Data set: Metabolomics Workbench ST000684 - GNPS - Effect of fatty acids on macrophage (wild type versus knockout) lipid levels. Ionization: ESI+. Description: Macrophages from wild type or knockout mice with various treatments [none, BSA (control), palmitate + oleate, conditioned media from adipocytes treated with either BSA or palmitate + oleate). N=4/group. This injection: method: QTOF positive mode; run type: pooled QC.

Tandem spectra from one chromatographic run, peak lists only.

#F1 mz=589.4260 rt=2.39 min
59.063:21 301.141:2 311.256:3 426.325:1 459.302:3 531.273:2 571.347:1 587.455:1 589.427:100

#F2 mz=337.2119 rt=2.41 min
59.063:100 279.093:9 337.217:97

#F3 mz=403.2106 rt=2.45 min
321.209:77 343.204:7 385.300:6 403.213:100

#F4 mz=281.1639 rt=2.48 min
121.028:3 122.031:2 123.035:4 149.023:56 150.026:70 151.028:100 205.086:5 206.086:4 207.091:19 281.165:29

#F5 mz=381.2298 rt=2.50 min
289.252:2 321.210:100 322.212:3 363.302:4 381.233:12

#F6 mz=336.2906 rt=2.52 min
57.076:1 59.063:1 84.084:1 89.061:1 98.065:1 147.120:1 149.020:1 150.022:1 151.096:3 176.845:1 177.160:1 178.101:1 193.093:1 262.252:1 301.157:1 301.177:1 301.283:2 319.278:4 319.291:5 334.170:5 334.183:3 336.291:100

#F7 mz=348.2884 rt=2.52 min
57.072:3 71.087:3 85.102:2 95.085:3 109.101:3 239.237:22 257.247:6 313.273:100 331.284:47 348.287:20

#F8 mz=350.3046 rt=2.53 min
57.070:1 71.063:1 71.090:1 86.104:1 95.084:1 147.043:2 151.096:4 163.143:1 191.180:1 221.097:1 221.235:1 239.236:3 240.241:2 241.238:4 259.253:1 309.209:4 313.266:2 314.274:3 315.210:1 315.278:31 332.276:1 333.218:1 333.293:27 350.302:100

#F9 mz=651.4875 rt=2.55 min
184.075:2 295.194:10 321.210:11 369.233:2 373.221:1 591.470:3 634.338:1 634.387:1 637.294:1 643.323:2 643.352:1 644.347:2 651.480:100

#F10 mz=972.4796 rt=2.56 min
525.178:2 581.241:17 582.241:2 637.303:100 638.308:22 654.332:33 655.332:8 972.476:20

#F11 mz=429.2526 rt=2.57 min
295.192:79 309.210:10 339.228:2 369.231:12 429.249:100

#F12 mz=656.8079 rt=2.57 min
337.026:3 393.086:3 394.086:2 395.090:2 525.176:4 526.183:6 527.187:12 528.187:4 581.244:25 582.245:12 582.398:2 583.244:47 584.249:24 637.303:72 638.305:8 639.310:100 640.314:83 654.331:11 656.807:20

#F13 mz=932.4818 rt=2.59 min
581.240:15 637.303:100 654.330:39 932.480:6

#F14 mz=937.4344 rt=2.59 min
301.140:36 637.307:3 659.286:100 937.438:83

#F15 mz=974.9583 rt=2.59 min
525.177:2 581.237:17 582.241:2 637.304:100 638.305:24 639.309:4 654.329:20 655.332:4 659.285:78 660.285:17 966.437:4 966.952:3 974.958:49

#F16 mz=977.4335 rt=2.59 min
638.314:2 659.287:100 660.289:18 977.436:67

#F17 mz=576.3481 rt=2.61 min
119.085:26 133.063:7 235.149:2 263.126:9 307.117:3 397.199:10 411.178:6 531.271:100

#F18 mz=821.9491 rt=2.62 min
581.239:13 582.246:2 637.300:77 638.310:15 654.331:18 655.318:2 656.807:21 657.312:11 659.285:100 660.285:15

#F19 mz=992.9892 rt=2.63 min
356.353:15 357.355:7 581.241:13 637.303:100 638.304:18 654.330:29 655.336:4 659.286:3 660.288:3 661.288:3 662.286:3 663.279:2 695.354:73 696.365:22

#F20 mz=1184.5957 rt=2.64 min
119.085:3 397.201:5 411.180:3 531.272:100 548.297:11 637.300:10 654.331:3 1184.597:46

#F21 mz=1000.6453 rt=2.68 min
151.095:35 347.316:40 363.308:31 364.340:100 365.132:3 581.250:3 637.309:21 638.291:3 643.315:25 644.312:34 654.336:8 659.281:7 660.301:2 710.376:5 711.377:2 835.427:2

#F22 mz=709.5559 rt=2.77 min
353.265:100 379.282:96 649.407:2 649.432:5 709.550:34

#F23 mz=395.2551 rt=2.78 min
81.072:2 95.085:2 109.103:3 117.102:3 121.094:4 123.118:6 132.056:2 137.126:2 145.098:2 189.094:11 203.106:7 212.112:2 223.105:3 229.125:3 251.127:3 285.182:6 295.041:3 299.194:2 321.213:76 335.155:3 337.216:2 339.247:2 353.301:8 377.265:2 377.352:3 378.259:5 378.333:6 395.258:100

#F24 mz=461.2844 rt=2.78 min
104.991:9 327.220:3 379.283:100 383.329:2 401.256:6 420.293:3 426.324:3 461.284:50

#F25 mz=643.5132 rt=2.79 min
59.062:2 71.085:1 89.057:1 133.087:4 219.170:5 256.268:1 301.132:2 303.150:3 303.167:1 363.314:1 364.345:4 365.117:2 365.141:10 365.260:1 551.231:4 552.344:1 583.291:2 583.364:5 625.471:2 626.448:3 626.477:8 626.496:6 626.535:2 643.521:100

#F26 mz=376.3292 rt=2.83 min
69.070:3 81.071:3 83.086:2 95.085:3 121.100:5 122.105:3 135.115:3 136.124:2 137.124:2 149.135:3 247.241:7 248.249:3 249.253:8 256.968:5 265.250:14 266.254:17 267.258:33 283.258:5 284.261:3 285.272:10 340.291:3 341.298:88 358.165:3 358.304:6 359.307:100 376.325:51

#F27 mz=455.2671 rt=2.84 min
321.211:100 377.242:2 395.247:20 455.269:73

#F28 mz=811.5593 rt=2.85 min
321.206:29 395.248:23 455.268:70 455.356:2 659.480:10 659.506:5 677.511:4 719.512:2 751.519:11 751.542:6 751.573:4 793.487:2 793.553:2 811.558:100

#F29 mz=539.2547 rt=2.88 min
107.048:3 115.055:1 131.049:1 131.085:3 133.064:1 141.068:1 144.058:1 147.078:1 159.080:25 175.014:7 213.022:1 231.077:7 243.072:1 253.120:3 261.106:2 261.123:1 287.136:1 299.144:1 373.099:1 403.199:1 477.237:2 477.255:2 479.249:2 483.194:12 522.356:1 522.400:1 537.533:1 539.255:100

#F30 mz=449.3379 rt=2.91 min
59.063:33 171.145:2 265.126:1 283.179:1 363.307:3 366.193:1 368.340:1 380.292:2 431.322:1 431.381:1 449.335:100

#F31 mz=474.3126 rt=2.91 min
59.062:28 88.113:9 145.099:6 155.036:6 175.154:5 196.089:6 250.062:28 301.133:5 306.127:56 313.269:9 327.282:8 362.188:100 397.282:10 407.335:6 407.358:6 414.247:10 414.261:10 414.320:6 418.247:71 421.367:12 425.349:11 433.157:5 439.345:51 439.381:6 457.257:5 457.330:14 457.363:14 474.318:89

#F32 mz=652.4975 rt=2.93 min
133.083:2 149.023:9 205.084:8 265.246:2 279.158:27 296.191:1 309.279:41 339.283:2 357.294:4 374.321:1 374.338:1 467.365:1 537.494:1 574.357:1 579.228:2 592.298:1 634.384:1 635.318:7 635.365:1 635.385:2 635.450:4 635.473:9 635.496:2 652.498:100

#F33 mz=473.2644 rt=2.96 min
59.063:17 88.113:10 259.051:1 301.143:2 336.176:1 378.315:1 383.178:1 388.324:1 413.247:2 413.321:2 414.275:1 415.260:1 415.332:1 432.229:1 438.375:2 455.312:3 455.352:2 456.385:3 471.716:1 473.264:100

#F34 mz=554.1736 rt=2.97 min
207.031:10 223.062:26 266.998:20 281.051:22 297.083:5 341.018:4 355.069:72 371.101:100 420.183:2 429.088:2 445.119:3 519.134:4 537.150:9 537.436:5 554.176:28

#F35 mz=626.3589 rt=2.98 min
59.065:1 88.112:16 113.064:1 205.086:1 219.180:1 279.151:3 301.134:2 311.299:1 348.291:4 387.204:2 409.253:2 417.876:2 472.217:2 485.351:2 492.091:2 502.188:1 523.254:1 539.250:1 564.167:3 566.193:3 573.515:2 591.097:1 591.298:2 591.423:1 591.492:2 609.321:9 609.405:1 626.358:100

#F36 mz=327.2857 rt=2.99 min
77.042:33 83.088:11 85.100:21 98.985:95 123.116:11 152.061:46 153.068:34 168.055:32 174.992:57 183.098:14 197.149:11 205.198:11 215.027:100 226.102:15 226.147:11 229.097:11 230.108:19 233.038:62 240.172:12 242.143:12 251.003:54 251.021:12 251.047:53 268.118:25 286.168:34 293.279:17 309.303:24 310.313:74

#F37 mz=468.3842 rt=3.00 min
59.061:1 85.102:1 88.112:8 89.058:7 89.068:3 123.078:1 133.085:10 177.114:4 195.116:5 239.147:3 283.174:48 311.288:2 410.302:2 415.343:4 433.334:5 433.381:5 433.429:3 450.333:2 451.341:8 451.364:27 451.405:2 468.385:100

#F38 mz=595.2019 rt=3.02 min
59.062:19 184.071:7 301.141:2 317.110:2 317.206:1 507.282:3 532.922:2 535.105:1 535.176:2 535.212:3 577.163:2 577.394:1 577.419:3 578.250:2 595.198:100

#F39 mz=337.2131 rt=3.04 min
59.063:100 225.152:5 254.144:2 279.091:5 337.212:58

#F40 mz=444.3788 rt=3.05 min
59.063:31 69.072:2 88.114:1 95.088:2 121.098:1 139.116:2 185.116:3 251.199:2 310.221:7 311.253:2 335.293:5 345.275:3 363.279:6 377.346:4 384.239:2 384.257:4 391.360:5 395.293:3 395.328:5 399.256:6 399.325:2 409.336:11 409.358:6 426.240:1 427.318:2 427.339:6 427.374:2 444.377:100

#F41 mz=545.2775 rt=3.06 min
59.065:6 119.085:6 165.030:10 183.041:20 228.998:29 267.114:3 267.127:3 379.108:22 398.292:2 415.320:2 435.169:100 462.250:4 485.214:5

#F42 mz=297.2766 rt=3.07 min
121.026:3 122.030:2 149.023:100 150.025:87 205.087:9 206.089:22 210.159:2 214.156:2 280.164:40 297.281:12

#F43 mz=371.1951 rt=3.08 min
59.063:78 88.112:14 111.047:3 129.052:9 147.067:3 166.949:2 259.189:3 265.244:3 266.974:3 266.999:4 268.967:8 296.296:3 325.302:2 325.323:7 325.340:15 326.334:94 335.265:2 335.289:3 353.295:4 353.316:4 353.349:3 354.299:6 354.339:12 354.392:3 355.067:4 355.082:3 371.195:100

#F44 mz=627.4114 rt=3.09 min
59.061:9 219.174:100 301.137:13 349.266:9 432.073:2 565.210:3 567.215:5 567.246:4 567.296:4 610.374:4 610.447:5

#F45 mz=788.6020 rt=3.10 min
133.084:1 184.073:1 309.208:5 310.214:3 383.250:2 384.261:1 402.262:1 407.239:1 443.272:13 444.274:14 603.538:10 629.461:3 629.484:1 629.506:1 636.491:2 654.512:4 668.548:1 727.555:1 728.523:4 728.553:6 752.457:1 752.491:2 770.493:4 770.515:1 770.533:1 771.549:1 771.587:5 788.600:100

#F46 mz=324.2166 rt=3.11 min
97.068:4 111.079:3 113.060:6 115.075:5 121.026:8 139.005:9 149.023:100 153.060:5 181.084:8 181.104:3 181.123:4 205.087:47 223.108:20 237.169:3 242.260:9 251.049:6 265.151:5 279.089:17 279.154:32 279.169:34 282.139:5 282.183:7 289.159:19 289.249:7 306.212:7 307.182:24 307.238:7 307.264:5

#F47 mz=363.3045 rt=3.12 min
57.072:3 71.087:2 253.251:4 254.255:17 272.267:4 328.293:100 346.303:56

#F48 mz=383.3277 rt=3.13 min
301.140:21 323.225:83 324.230:4 341.232:2 365.328:6 383.328:100

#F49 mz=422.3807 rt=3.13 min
59.063:2 85.101:2 89.062:10 107.072:2 133.090:16 144.117:2 149.023:2 177.110:4 195.123:21 209.135:7 223.153:4 279.160:3 321.210:8 323.215:3 327.070:2 339.211:15 362.224:3 363.209:2 387.319:4 404.359:3 405.276:3 405.303:4 405.353:94 422.378:100

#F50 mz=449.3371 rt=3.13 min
59.063:32 104.991:5 137.015:1 307.244:4 315.227:5 367.282:66 389.260:21 414.327:3 449.336:100

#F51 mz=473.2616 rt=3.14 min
59.064:14 88.111:1 123.081:1 185.082:1 197.083:2 212.173:1 298.244:1 302.146:2 310.218:2 406.343:2 413.268:17 417.214:2 438.356:1 473.264:100
